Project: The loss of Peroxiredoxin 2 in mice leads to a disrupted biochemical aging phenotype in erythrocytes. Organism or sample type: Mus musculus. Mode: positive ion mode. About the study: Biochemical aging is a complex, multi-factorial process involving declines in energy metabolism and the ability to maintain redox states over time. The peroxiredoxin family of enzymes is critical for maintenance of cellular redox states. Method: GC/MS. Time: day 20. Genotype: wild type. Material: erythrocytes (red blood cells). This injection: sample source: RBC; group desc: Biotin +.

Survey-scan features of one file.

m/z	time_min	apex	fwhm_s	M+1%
79.1	4.86	1.4e5	1	-
131.1	4.86	9.0e4	2	-
107.0	4.86	8.3e4	1	-
87.1	4.86	6.9e4	2	-
78.1	4.86	6.0e4	2	-
54.1	4.87	2.9e5	1	-
89.1	4.87	2.6e5	1	-
76.1	4.87	2.4e5	1	-
53.1	4.87	1.2e5	1	-
97.1	4.87	9.5e4	1	-
60.1	4.87	9.5e4	1	-
90.1	4.87	9.2e4	1	-
174.2	4.87	6.8e4	2	-
52.2	4.87	6.7e4	4	-
80.5	4.87	2.6e5	1	-
343.1	4.87	6.1e4	2	-
191.1	4.88	1.4e5	2	-
96.2	4.88	8.4e4	3	-
116.1	4.89	1.2e5	2	-
203.2	4.89	2.5e5	1	10
100.9	4.89	1.5e5	1	-
71.1	4.89	1.4e5	2	-
57.2	4.89	1.4e5	1	-
140.8	4.89	1.2e5	2	-
103.1	4.89	1.1e5	1	-
145.2	4.89	9.8e4	3	-
282.1	4.89	6.4e4	2	-
166.2	4.89	6.3e4	1	-
54.2	4.90	9.0e4	1	-
61.2	4.90	7.0e4	2	-
167.1	4.90	2.6e5	1	-
194.4	4.90	1.6e5	1	-
209.1	4.90	9.5e4	4	-
267.3	4.90	8.2e4	3	-
84.2	4.90	6.9e4	2	-
205.9	4.91	9.1e4	3	-
205.0	4.91	7.9e4	1	-
281.1	4.91	1.4e5	5	-
193.1	4.91	8.8e4	4	-
149.1	4.92	1.2e5	2	-
